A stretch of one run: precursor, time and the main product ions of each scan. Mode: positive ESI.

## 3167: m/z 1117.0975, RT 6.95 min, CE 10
Mass      Abundance
231.242   92.3
400.177   60.0
620.312   43.1
624.612   80.0
628.307   98.4
630.605   55.4
644.339   100.0
840.958   49.2
848.950   47.7
998.536   44.6
1013.516  47.7
1018.435  56.9
1113.289  46.1
1117.087  64.6

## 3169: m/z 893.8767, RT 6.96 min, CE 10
Mass      Abundance
137.097   4.5
241.138   8.6
322.848   100.0
413.209   8.6
423.408   7.8
539.340   15.1
748.055   6.0
760.616   5.3
824.364   6.5
848.188   5.5
848.952   5.0
848.974   7.1
851.665   8.1
854.359   9.8

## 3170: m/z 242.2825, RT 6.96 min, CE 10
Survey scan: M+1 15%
Mass      Abundance
167.955   100.0
181.818   100.0
207.870   93.3

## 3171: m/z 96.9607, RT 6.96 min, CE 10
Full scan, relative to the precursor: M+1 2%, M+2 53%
Mass      Abundance
53.395    88.2
76.861    82.4
79.135    82.4
91.419    85.7
94.035    100.0
94.048    88.2

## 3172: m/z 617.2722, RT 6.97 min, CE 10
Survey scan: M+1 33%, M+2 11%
Mass      Abundance
233.132   2.2
235.112   2.1
269.096   3.6
287.106   23.7
288.114   6.3
353.154   2.9
362.193   2.2
371.162   5.0
371.172   4.0
477.253   2.3
538.954   16.3
538.969   6.2
571.250   3.9
617.273   100.0

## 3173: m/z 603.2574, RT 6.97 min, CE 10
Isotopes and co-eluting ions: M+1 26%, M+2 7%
Mass      Abundance
286.087   4.2
287.111   3.2
296.218   3.9
319.083   2.5
357.151   6.3
391.088   2.9
409.989   2.3
462.005   3.2
478.875   4.0
515.082   3.4
523.888   2.3
530.288   2.3
538.590   4.5
603.260   100.0

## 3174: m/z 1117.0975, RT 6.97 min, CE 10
Mass      Abundance
207.052   49.0
210.874   35.3
396.264   37.3
465.154   31.4
469.696   64.7
508.211   41.2
642.821   80.4
699.364   66.7
757.890   50.1
757.902   31.6
798.946   45.1
827.445   100.0
863.465   88.2
976.784   41.2

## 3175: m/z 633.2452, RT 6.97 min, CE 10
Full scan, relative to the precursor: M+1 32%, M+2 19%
Mass      Abundance
184.009   7.0
317.007   7.4
325.004   12.6
346.060   6.5
350.857   7.0
365.803   13.0
371.253   6.5
427.930   10.4
478.698   9.6
495.919   9.1
503.693   7.0
533.793   6.5
554.379   6.5
633.246   100.0

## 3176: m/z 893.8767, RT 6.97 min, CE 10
Mass      Abundance
63.984    4.4
104.101   100.0
104.142   4.4
210.021   4.4
381.027   4.7
434.405   4.4
521.171   4.7
585.416   6.1
683.493   4.4
697.724   11.1
751.989   11.1
766.582   4.7
826.258   5.6
891.047   4.7

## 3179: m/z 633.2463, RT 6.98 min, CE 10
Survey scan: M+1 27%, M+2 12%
Mass      Abundance
76.040    8.0
135.046   9.9
230.863   45.3
300.027   17.9
391.257   8.5
392.141   9.5
445.260   10.4
462.236   14.9
475.967   11.9
496.663   13.4
525.859   22.9
529.662   9.5
573.703   8.5
633.249   100.0

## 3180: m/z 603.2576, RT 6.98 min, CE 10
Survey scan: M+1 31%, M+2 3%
Mass      Abundance
210.087   100.0
210.123   2.2
210.145   6.4
287.116   2.8
524.034   5.9
524.789   2.5
534.707   2.3
603.257   29.5

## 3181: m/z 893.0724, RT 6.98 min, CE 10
Mass      Abundance
86.096    25.6
154.193   19.2
159.093   27.6
262.300   37.2
407.868   100.0
442.476   21.2
531.088   57.7
585.623   17.9
602.452   41.7
628.828   57.0
740.822   25.0
783.084   41.7
787.952   23.7
839.947   20.5

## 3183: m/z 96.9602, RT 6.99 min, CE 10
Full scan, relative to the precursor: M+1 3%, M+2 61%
Mass      Abundance
50.109    100.0
54.420    83.3
67.424    50.0
81.185    46.7
86.000    53.3

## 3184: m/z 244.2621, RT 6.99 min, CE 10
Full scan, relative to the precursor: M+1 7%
Mass      Abundance
105.968   100.0
144.015   88.2
177.985   82.4
238.886   88.2

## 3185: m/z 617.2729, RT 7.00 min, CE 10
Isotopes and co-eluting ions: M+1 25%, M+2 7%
Mass      Abundance
117.992   6.2
252.820   8.7
256.932   7.5
287.106   24.9
347.026   7.1
353.151   15.4
371.162   19.5
412.466   12.1
504.105   6.7
521.322   6.7
577.218   9.1
595.112   15.4
617.266   36.8
617.277   100.0

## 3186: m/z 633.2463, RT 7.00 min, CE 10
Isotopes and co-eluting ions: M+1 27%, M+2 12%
Mass      Abundance
115.002   32.3
144.067   53.4
164.872   34.4
239.824   38.7
247.044   45.2
300.932   32.3
344.135   34.4
399.665   53.8
415.731   30.1
421.064   32.3
494.918   34.4
543.314   32.3
565.626   43.0
633.242   100.0

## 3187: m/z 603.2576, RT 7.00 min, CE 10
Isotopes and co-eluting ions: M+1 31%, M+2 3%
Mass      Abundance
96.025    17.0
191.043   20.2
251.087   30.9
287.105   45.8
293.711   44.7
327.239   40.4
363.997   17.0
381.013   100.0
405.266   14.9
441.660   18.1
443.414   16.0
603.258   16.0

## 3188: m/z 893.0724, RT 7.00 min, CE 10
Mass      Abundance
124.099   32.7
301.709   28.9
333.771   30.8
346.723   59.6
419.670   100.0
438.679   28.9
457.554   36.5
550.239   28.9
614.167   28.9
618.701   40.4
623.022   96.1
681.255   30.8
773.624   32.7
848.107   30.8

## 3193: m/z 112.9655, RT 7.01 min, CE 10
Mass      Abundance
72.790    100.0
73.092    84.2

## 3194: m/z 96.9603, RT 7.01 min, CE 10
Mass      Abundance
57.379    83.6
72.454    95.6
74.703    89.6
74.878    100.0
89.076    89.6

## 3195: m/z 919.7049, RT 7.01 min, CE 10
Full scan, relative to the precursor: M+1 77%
Mass      Abundance
52.023    10.3
72.004    16.2
130.016   9.0
416.389   40.3
427.099   9.0
444.038   14.0
467.805   10.6
517.943   10.6
606.699   25.7
636.739   19.0
784.283   21.3
862.647   25.2
919.694   46.5
919.710   100.0

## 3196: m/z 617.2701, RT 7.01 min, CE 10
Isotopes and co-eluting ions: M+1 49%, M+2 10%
Mass      Abundance
53.071    26.7
59.000    25.0
127.998   100.0
244.180   25.0
248.138   25.0
309.991   25.0
371.160   51.7
409.702   25.0
416.034   26.7
421.299   26.7
476.566   25.0
508.765   71.7
551.752   28.3
606.258   25.0

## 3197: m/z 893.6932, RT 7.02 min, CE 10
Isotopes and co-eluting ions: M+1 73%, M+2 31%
Mass      Abundance
108.987   6.0
123.016   6.4
150.815   6.0
231.260   6.0
290.708   6.4
357.784   6.4
612.197   6.4
759.552   14.5
834.525   9.8
835.228   11.9
846.792   23.4
870.375   6.4
870.781   6.4
893.687   100.0

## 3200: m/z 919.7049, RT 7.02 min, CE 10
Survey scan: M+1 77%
Mass      Abundance
97.945    6.2
220.913   100.0
234.945   6.2
264.303   10.8
352.775   5.8
362.350   5.4
475.800   5.4
658.279   6.2
665.901   7.3
693.073   5.4
831.265   5.4
893.178   10.8
919.710   81.4

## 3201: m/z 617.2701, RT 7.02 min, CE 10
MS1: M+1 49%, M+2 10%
Mass      Abundance
68.002    10.5
77.099    11.1
172.994   9.2
232.863   13.7
241.026   9.2
245.251   13.8
306.695   9.8
353.158   28.2
372.172   9.8
390.417   10.5
401.380   9.8
542.181   14.4
617.271   100.0

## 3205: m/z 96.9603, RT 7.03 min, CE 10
Mass      Abundance
51.821    87.5
53.655    93.8
65.878    87.5
77.159    87.5
81.919    93.8
94.258    100.0

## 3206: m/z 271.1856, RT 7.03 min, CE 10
Mass      Abundance
68.102    13.5
170.096   36.5
198.136   14.4
225.189   14.4
271.188   100.0

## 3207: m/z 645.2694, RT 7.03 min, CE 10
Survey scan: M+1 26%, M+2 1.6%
Mass      Abundance
70.098    9.3
85.008    11.3
112.912   7.7
217.814   34.0
399.167   12.4
438.946   8.7
455.972   8.7
485.293   7.7
490.402   7.7
517.957   17.5
538.333   8.2
553.214   11.3
634.381   8.2
645.265   100.0

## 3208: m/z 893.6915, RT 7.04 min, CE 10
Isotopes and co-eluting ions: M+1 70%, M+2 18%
Mass      Abundance
91.045    7.6
120.978   8.7
130.061   7.6
182.836   7.6
443.715   8.1
477.926   8.7
536.713   15.2
558.662   11.4
620.226   8.7
695.094   8.7
730.853   8.1
769.412   8.1
880.821   8.7
893.690   100.0

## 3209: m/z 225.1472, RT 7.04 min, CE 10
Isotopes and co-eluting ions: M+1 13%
Mass      Abundance
75.961    38.5
79.054    43.6
89.939    69.2
153.933   100.0
167.914   64.1
173.015   64.1
192.978   38.5
199.176   38.5

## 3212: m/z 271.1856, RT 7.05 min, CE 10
Mass      Abundance
65.081    16.9
80.980    15.9
107.083   37.5
129.064   48.9
136.979   23.9
166.078   84.1
192.830   15.9
195.076   33.0
196.075   19.3
271.188   100.0

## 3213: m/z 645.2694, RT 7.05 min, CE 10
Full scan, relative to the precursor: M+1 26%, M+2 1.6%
Mass      Abundance
87.977    16.7
111.955   16.7
234.842   31.2
309.814   16.7
393.000   16.7
399.154   30.3
399.163   42.1
399.177   27.9
482.175   16.7
574.039   16.7
593.114   17.8
601.972   16.7
645.261   69.4
645.273   100.0

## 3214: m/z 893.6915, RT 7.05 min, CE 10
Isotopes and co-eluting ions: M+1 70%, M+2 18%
Mass      Abundance
75.929    13.3
105.984   13.3
129.147   12.4
134.959   13.3
190.781   54.1
323.374   39.9
377.222   14.2
436.185   13.3
529.234   13.3
575.855   24.8
660.351   20.4
721.099   13.3
878.118   14.2
893.696   100.0

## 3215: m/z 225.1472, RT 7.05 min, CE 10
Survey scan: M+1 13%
Mass      Abundance
84.941    21.5
87.000    23.1
128.060   23.1
183.101   100.0
186.828   35.4
190.933   40.0
197.041   50.8

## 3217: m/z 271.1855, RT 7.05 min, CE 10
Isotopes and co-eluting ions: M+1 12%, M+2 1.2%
Mass      Abundance
70.025    7.9
79.110    8.4
109.949   7.9
114.901   8.4
137.892   31.1
155.859   16.3
160.023   10.0
183.064   8.9
184.860   18.4
188.098   14.7
203.239   9.9
206.776   10.5
222.803   8.4
271.186   100.0

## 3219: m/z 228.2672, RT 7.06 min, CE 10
Mass      Abundance
101.896   100.0
117.931   12.2
123.924   11.6
128.922   10.9
129.955   8.1
133.035   8.1
149.909   25.0
158.889   37.8
161.095   9.9
172.961   10.5
204.947   9.3

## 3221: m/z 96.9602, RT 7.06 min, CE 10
Mass      Abundance
57.506    100.0
59.419    100.0
65.980    93.4
67.684    93.4
72.209    100.0

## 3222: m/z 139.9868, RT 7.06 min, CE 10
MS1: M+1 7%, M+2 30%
Mass      Abundance
60.492    100.0
80.004    91.2
82.866    41.2
85.753    55.9
100.953   79.4
132.241   44.1

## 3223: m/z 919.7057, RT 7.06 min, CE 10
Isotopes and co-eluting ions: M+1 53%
Mass      Abundance
149.155   11.5
297.176   17.7
321.360   12.3
345.723   11.5
370.916   14.6
466.684   15.4
533.384   11.5
562.698   18.5
690.504   12.3
702.836   11.5
823.470   13.1
882.793   22.3
904.704   13.8
919.704   100.0

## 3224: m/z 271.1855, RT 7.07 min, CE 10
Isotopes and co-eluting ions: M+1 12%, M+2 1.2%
Mass      Abundance
53.893    6.5
68.996    7.9
107.072   11.1
137.883   7.4
177.228   6.5
181.064   13.0
188.916   8.4
230.993   7.0
271.184   100.0

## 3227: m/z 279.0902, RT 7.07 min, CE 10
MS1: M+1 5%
Mass      Abundance
82.043    8.6
96.978    9.3
124.893   8.6
158.890   40.7
171.866   14.8
172.864   9.3
200.857   14.8
201.046   74.1
202.045   16.9
202.051   11.4
240.065   11.7
279.090   100.0

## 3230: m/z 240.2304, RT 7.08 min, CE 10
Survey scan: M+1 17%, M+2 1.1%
Mass      Abundance
84.872    2.8
87.959    4.2
98.957    4.2
131.153   100.0
133.983   2.8
183.896   3.0
240.233   13.9

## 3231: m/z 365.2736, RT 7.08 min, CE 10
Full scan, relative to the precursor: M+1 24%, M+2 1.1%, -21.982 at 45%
Mass      Abundance
78.888    8.9
120.944   100.0
148.974   8.8
183.064   6.6
186.092   8.8
190.016   16.8
200.092   10.6
215.844   15.0
232.820   8.9
262.217   10.2
265.995   8.9
347.196   11.9
359.381   7.1
365.272   62.6

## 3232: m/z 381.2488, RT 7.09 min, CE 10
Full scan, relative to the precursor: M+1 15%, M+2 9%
Mass      Abundance
79.914    2.3
83.903    7.9
97.908    2.3
110.980   100.0
111.023   3.8
171.126   2.4
193.957   4.6
195.821   3.4
232.840   3.7
256.814   2.3
298.873   4.6
341.057   2.8
356.784   2.2
381.248   10.9

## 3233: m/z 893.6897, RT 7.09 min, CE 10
Mass      Abundance
327.908   6.1
726.342   100.0
726.379   5.3
726.415   2.0
726.452   4.6
800.726   2.4
800.821   3.9
835.450   4.1
893.690   22.6

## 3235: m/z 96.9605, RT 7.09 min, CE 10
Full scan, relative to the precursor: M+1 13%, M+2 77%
Mass      Abundance
50.648    76.8
61.334    100.0
69.031    87.0
80.443    81.9
82.997    76.8
85.496    71.7
88.006    76.8

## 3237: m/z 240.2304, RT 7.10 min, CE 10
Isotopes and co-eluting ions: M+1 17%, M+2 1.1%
Mass      Abundance
65.063    31.8
83.083    68.2
92.917    36.4
95.085    47.8
129.969   100.0
182.136   31.8
198.939   34.1
201.952   43.2
240.228   42.3
240.233   72.6

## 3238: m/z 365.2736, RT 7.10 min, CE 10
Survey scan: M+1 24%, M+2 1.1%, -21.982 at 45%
Mass      Abundance
132.956   65.9
147.077   68.3
185.191   36.6
203.033   68.3
203.131   100.0
217.085   51.2
233.856   34.2
234.865   51.2
238.853   39.0
252.302   34.2
281.815   39.0
295.154   78.0
309.276   53.7
365.273   58.5

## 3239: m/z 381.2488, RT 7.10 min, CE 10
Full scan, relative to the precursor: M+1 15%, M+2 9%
Mass      Abundance
66.902    34.9
126.165   34.9
129.097   34.9
219.842   100.0
252.059   32.6
381.254   37.2

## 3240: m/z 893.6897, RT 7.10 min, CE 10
Mass      Abundance
117.027   53.6
299.249   50.0
337.893   53.6
372.131   50.0
382.418   53.6
398.080   50.0
413.884   50.0
523.274   57.2
560.869   53.6
593.343   71.5
612.073   60.7
707.071   53.6
756.339   64.3
779.094   100.0

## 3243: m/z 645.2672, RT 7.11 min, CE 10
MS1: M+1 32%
Mass      Abundance
143.907   7.1
203.961   8.5
321.352   7.6
362.109   4.5
399.157   21.7
418.932   5.4
424.807   7.1
442.787   4.6
458.668   7.6
535.378   7.6
561.920   5.8
571.990   12.1
600.567   5.6
645.268   100.0

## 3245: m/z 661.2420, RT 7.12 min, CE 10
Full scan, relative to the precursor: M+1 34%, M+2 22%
Mass      Abundance
81.070    8.0
146.918   28.1
248.240   9.2
401.754   10.3
421.979   9.7
437.896   8.6
454.018   10.9
471.083   8.6
471.553   9.7
556.768   25.8
580.840   8.6
588.596   21.8
595.374   9.7
661.242   100.0

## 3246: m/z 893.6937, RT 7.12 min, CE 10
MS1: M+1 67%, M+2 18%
Mass      Abundance
157.874   20.4
182.012   2.9
512.024   6.7
555.850   4.7
560.982   3.0
759.786   100.0
759.825   3.7
759.899   3.9
810.036   4.9
817.385   5.7
846.851   5.6
847.296   16.5
850.549   5.2
893.699   8.1

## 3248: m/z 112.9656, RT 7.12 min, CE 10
Mass      Abundance
68.335    88.2
68.513    100.0
70.609    82.4
77.227    82.4
77.622    88.2
110.551   94.1

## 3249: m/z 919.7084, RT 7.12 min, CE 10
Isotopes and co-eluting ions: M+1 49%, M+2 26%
Mass      Abundance
91.106    8.9
151.874   10.2
385.000   8.9
410.879   12.1
447.720   17.8
495.672   8.9
520.310   9.6
647.695   14.6
773.168   35.0
778.825   19.1
819.349   8.9
855.653   26.1
919.709   100.0

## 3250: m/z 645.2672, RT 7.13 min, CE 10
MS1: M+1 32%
Mass      Abundance
269.100   3.1
270.105   3.8
329.114   2.3
399.156   3.5
400.164   2.0
491.278   1.7
528.273   1.9
538.349   1.4
547.913   1.3
548.818   3.6
557.237   2.0
586.252   2.5
636.557   2.6
645.269   100.0

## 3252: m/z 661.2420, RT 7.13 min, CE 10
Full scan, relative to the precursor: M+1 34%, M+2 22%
Mass      Abundance
67.946    3.0
72.984    3.2
121.991   3.0
139.964   3.0
253.982   7.9
276.125   3.2
350.738   3.0
350.898   3.6
387.151   5.9
570.979   3.2
575.864   5.3
610.830   5.5
659.706   3.9
661.240   100.0

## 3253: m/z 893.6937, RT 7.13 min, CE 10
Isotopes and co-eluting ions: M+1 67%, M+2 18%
Mass      Abundance
65.097    11.5
123.151   9.6
222.046   25.0
247.220   14.7
261.203   10.3
300.915   15.4
394.795   10.3
459.958   11.5
499.310   17.3
501.115   10.9
545.669   11.5
561.973   11.5
569.739   10.3
893.697   100.0

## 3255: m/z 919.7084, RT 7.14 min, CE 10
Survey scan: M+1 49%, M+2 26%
Mass      Abundance
106.914   12.8
244.132   14.6
373.872   13.7
393.772   17.4
421.106   13.7
432.263   12.8
438.345   12.8
483.046   13.7
483.559   13.7
488.059   34.7
530.371   12.8
554.216   79.5
906.759   34.7
919.711   100.0

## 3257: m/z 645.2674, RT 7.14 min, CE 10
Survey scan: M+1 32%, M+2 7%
Mass      Abundance
60.958    5.4
95.953    4.1
155.938   4.3
184.925   8.5
256.259   5.1
300.759   3.8
322.257   4.5
339.136   6.4
399.149   5.0
399.161   4.8
476.571   5.3
520.149   5.7
577.522   3.7
645.268   100.0

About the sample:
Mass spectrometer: Waters SYNAPT G2-S
